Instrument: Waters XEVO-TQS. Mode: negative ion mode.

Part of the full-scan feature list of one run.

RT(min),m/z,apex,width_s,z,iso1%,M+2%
8.92,272.403,9.2e5,13,-,-,-
8.96,172.404,2.0e6,53,-,-,-
8.96,128.101,1.4e6,45,-,-,-
8.96,209.088,1.2e6,32,-,-,-
9.00,165.106,4.0e6,47,-,-,-
9.00,120.738,1.8e6,55,-,-,-
9.00,208.768,1.8e6,18,-,-,-
9.00,137.000,1.7e6,29,-,-,-
9.00,120.546,1.5e6,26,-,-,-
9.00,137.064,1.2e6,40,-,-,-
9.05,195.004,4.9e6,32,-,-,-
9.05,194.555,4.9e6,18,-,-,-
9.05,194.748,4.9e6,16,-,-,-
9.05,194.812,4.9e6,26,-,-,-
9.05,194.619,4.0e6,47,-,-,-
9.05,194.427,3.8e6,24,-,-,-
9.05,208.640,1.5e6,34,-,-,-
9.05,196.540,1.3e6,50,-,-,-
9.05,208.704,1.1e6,16,-,-,-
9.05,60.107,8.0e5,16,-,-,-
9.05,235.016,7.8e5,26,-,-,-
9.09,194.940,5.7e6,11,-,-,-
9.09,172.788,4.4e6,63,-,-,-
9.09,195.772,2.3e6,13,-,-,-
9.09,195.900,1.7e6,40,-,-,-
9.09,210.497,1.6e6,21,-,-,-
9.09,208.896,1.4e6,32,-,-,-
9.09,196.092,8.8e5,13,-,-,-
9.13,174.709,4.3e6,16,-,-,-
9.13,172.724,4.1e6,42,-,-,-
9.13,121.122,2.5e6,37,-,-,-
9.13,121.058,2.2e6,34,-,-,-
9.13,136.872,1.5e6,55,-,-,-
9.13,210.881,1.5e6,42,-,-,-
9.13,235.784,1.3e6,26,-,-,-
9.13,284.246,1.2e6,26,-,-,-
9.13,217.091,1.1e6,26,-,-,-
9.13,252.877,9.5e5,26,-,-,-
9.18,172.916,4.3e6,26,-,-,-
9.18,172.468,2.9e6,47,-,-,-
9.18,172.532,2.4e6,71,-,-,-
9.18,232.711,1.8e6,42,-,-,-
9.18,195.516,1.5e6,32,-,-,-
9.18,272.979,1.3e6,18,-,-,-
9.18,253.197,1.3e6,40,-,-,-
9.18,127.717,9.6e5,40,-,-,-
9.22,196.668,2.1e6,66,-,-,-
9.22,209.216,1.9e6,18,-,-,-
9.22,164.401,1.6e6,50,-,-,-
9.22,232.967,1.5e6,24,-,-,-
9.22,252.749,1.2e6,42,-,-,-
9.22,194.299,1.1e6,37,-,-,-
9.22,141.289,1.1e6,21,-,-,-
9.22,209.280,7.7e5,18,-,-,-
9.27,155.182,2.1e6,45,-,-,-
9.27,118.497,1.8e6,45,-,-,-
9.27,232.839,1.5e6,45,-,-,-
9.27,256.526,7.8e5,32,-,-,-
9.27,134.887,7.4e5,24,-,-,-
9.31,155.118,2.8e6,32,-,-,-
9.31,209.024,2.0e6,45,-,-,-
9.31,155.054,1.9e6,66,-,-,-
9.31,172.340,1.6e6,24,-,-,-
9.31,141.225,1.2e6,21,-,-,-
9.31,269.138,9.5e5,16,-,-,-
9.31,173.813,8.0e5,24,-,-,-
9.35,154.926,3.0e6,29,-,-,-
9.35,232.775,2.0e6,42,-,-,-
9.35,232.519,1.7e6,32,-,-,-
9.35,154.798,1.6e6,63,-,-,-
9.35,232.583,1.2e6,34,-,-,-
9.35,60.043,1.1e6,21,-,-,-
9.40,173.172,3.1e6,40,-,-,-
9.40,173.236,2.0e6,69,-,-,-
9.40,173.300,1.3e6,24,-,-,-
9.40,293.401,1.1e6,16,-,-,-
9.40,632.668,1.1e6,40,-,-,-
9.44,173.108,4.4e6,63,-,-,-
9.44,311.005,1.8e6,40,-,-,-
9.44,196.476,1.4e6,50,-,-,-
9.44,116.384,1.3e6,18,-,-,-
9.44,313.694,9.1e5,16,-,-,-
9.49,172.980,4.4e6,40,-,-,-
9.49,116.640,3.1e6,29,-,-,-
9.49,140.649,1.5e6,29,-,-,-
9.49,632.540,1.4e6,21,-,-,-
9.49,632.284,1.4e6,42,-,-,-
9.49,324.833,1.1e6,32,-,-,-
9.53,292.825,2.4e6,26,-,-,-
9.53,154.542,1.7e6,124,-,-,-
9.53,120.802,1.7e6,21,-,-,-
9.53,173.364,1.0e6,40,-,-,-
9.57,154.414,1.1e6,42,-,-,-
9.57,632.220,8.9e5,18,-,-,-
9.62,310.941,2.5e6,21,-,-,-
9.62,154.478,1.8e6,79,-,-,-
9.62,292.889,1.6e6,34,-,-,-
9.62,292.697,1.3e6,32,-,-,-
9.62,293.337,1.2e6,37,-,-,-
9.62,398.643,1.1e6,40,-,-,-
9.66,498.887,1.2e6,26,-,-,-
9.71,293.081,1.4e6,53,-,-,-
9.71,280.789,1.0e6,18,-,-,-
9.71,632.092,9.5e5,26,-,-,-
9.71,165.042,8.3e5,13,-,-,-
9.71,633.820,7.8e5,16,-,-,-
9.75,252.749,8.5e5,24,-,-,-
9.79,141.289,2.2e6,32,-,-,-
9.84,135.911,1.8e6,66,-,-,-
9.84,398.771,1.5e6,42,-,-,-
9.84,325.409,1.3e6,16,-,-,-
9.84,281.430,1.1e6,26,-,-,-
9.84,267.089,9.0e5,16,-,-,-
9.88,292.761,1.4e6,37,-,-,-
9.93,136.104,1.7e6,55,-,-,-
9.93,420.983,1.5e6,42,-,-,-
9.93,269.202,1.3e6,29,-,-,-
9.93,324.577,1.2e6,37,-,-,-
9.97,117.281,1.4e6,55,-,-,-
9.97,264.593,1.3e6,29,-,-,-
9.97,632.028,1.3e6,26,-,-,-
9.97,280.853,1.1e6,21,-,-,-
9.97,252.813,1.0e6,24,-,-,-
9.97,136.680,9.1e5,32,-,-,-
10.01,399.027,1.9e6,50,-,-,-
10.01,324.641,1.4e6,37,-,-,-
10.01,399.155,1.3e6,18,-,-,-
10.01,136.168,1.3e6,37,-,-,-
10.01,114.656,1.1e6,16,-,-,-
10.01,269.074,1.0e6,16,-,-,-
10.01,479.939,1.0e6,18,-,-,-
10.06,325.217,2.3e6,29,-,-,-
10.06,140.585,2.0e6,16,-,-,-
10.06,498.759,1.7e6,45,-,-,-
10.06,115.168,1.0e6,26,-,-,-
10.10,399.091,1.4e6,40,-,-,-
10.10,264.529,1.2e6,32,-,-,-
10.14,179.511,3.2e6,16,-,-,-
10.14,141.225,1.9e6,32,-,-,-
10.14,265.425,1.7e6,29,-,-,-
10.14,133.094,1.6e6,16,-,-,-
10.14,338.981,1.6e6,40,-,-,-
10.14,399.219,1.3e6,26,-,-,-
10.14,256.526,9.8e5,24,-,-,-
10.19,310.813,1.6e6,50,-,-,-
10.19,266.961,1.3e6,29,-,-,-
10.19,59.594,1.2e6,18,-,-,-
10.23,267.218,2.6e6,29,-,-,-
10.23,154.606,1.9e6,24,-,-,-
10.23,266.705,1.9e6,34,-,-,-
10.23,196.732,1.9e6,21,-,-,-
10.23,339.173,1.2e6,45,-,-,-
10.28,269.330,1.3e6,40,-,-,-
10.28,267.346,1.2e6,18,-,-,-
10.32,267.089,2.5e6,34,-,-,-
10.32,180.215,2.3e6,116,-,-,-
10.32,179.575,2.0e6,34,-,-,-
10.32,576.020,1.4e6,45,-,-,-
10.32,241.994,1.2e6,40,-,-,-
10.36,253.261,2.1e6,29,-,-,-
10.41,324.961,2.1e6,32,-,-,-
10.41,268.882,1.8e6,29,-,-,-
10.41,420.727,1.8e6,53,-,-,-
10.41,254.542,1.5e6,45,-,-,-
10.41,293.081,1.4e6,13,-,-,-
10.41,266.641,1.3e6,42,-,-,-
10.41,453.246,1.1e6,24,-,-,-
10.41,296.730,1.0e6,29,-,-,-
10.45,76.433,2.5e6,34,-,-,-
10.45,324.833,1.8e6,37,-,-,-
10.45,311.326,1.6e6,66,-,-,-
10.45,498.375,1.5e6,21,-,-,-
10.45,422.072,1.4e6,21,-,-,-
10.45,311.390,1.2e6,32,-,-,-
10.45,266.769,1.1e6,16,-,-,-
10.50,179.767,3.2e6,113,-,-,-
10.50,479.939,2.5e6,50,-,-,-
10.50,310.685,2.0e6,45,-,-,-
10.50,604.248,1.5e6,26,-,-,-
10.50,311.262,1.4e6,53,-,-,-
10.50,268.946,1.3e6,29,-,-,-
10.50,226.822,1.1e6,26,-,-,-
10.50,421.880,9.8e5,18,-,-,-
10.54,480.515,1.9e6,34,-,-,-
10.54,421.047,1.7e6,18,-,-,-
10.54,253.133,1.6e6,32,-,-,-
10.58,479.427,3.6e6,32,-,-,-
10.58,150.445,2.0e6,45,-,-,-
10.58,452.478,1.9e6,63,-,-,-
10.58,280.981,1.8e6,40,-,-,-
10.58,135.975,1.6e6,66,-,-,-
10.58,422.456,1.5e6,29,-,-,-
10.58,398.963,1.4e6,50,-,-,-
10.58,422.200,1.1e6,21,-,-,-
10.63,449.661,5.8e6,105,-,-,-
10.63,451.326,5.2e6,50,-,-,-
10.63,140.585,1.9e6,29,-,-,-
10.63,155.182,1.8e6,29,-,-,-
10.63,267.025,1.4e6,92,-,-,-
10.63,292.889,1.2e6,21,-,-,-
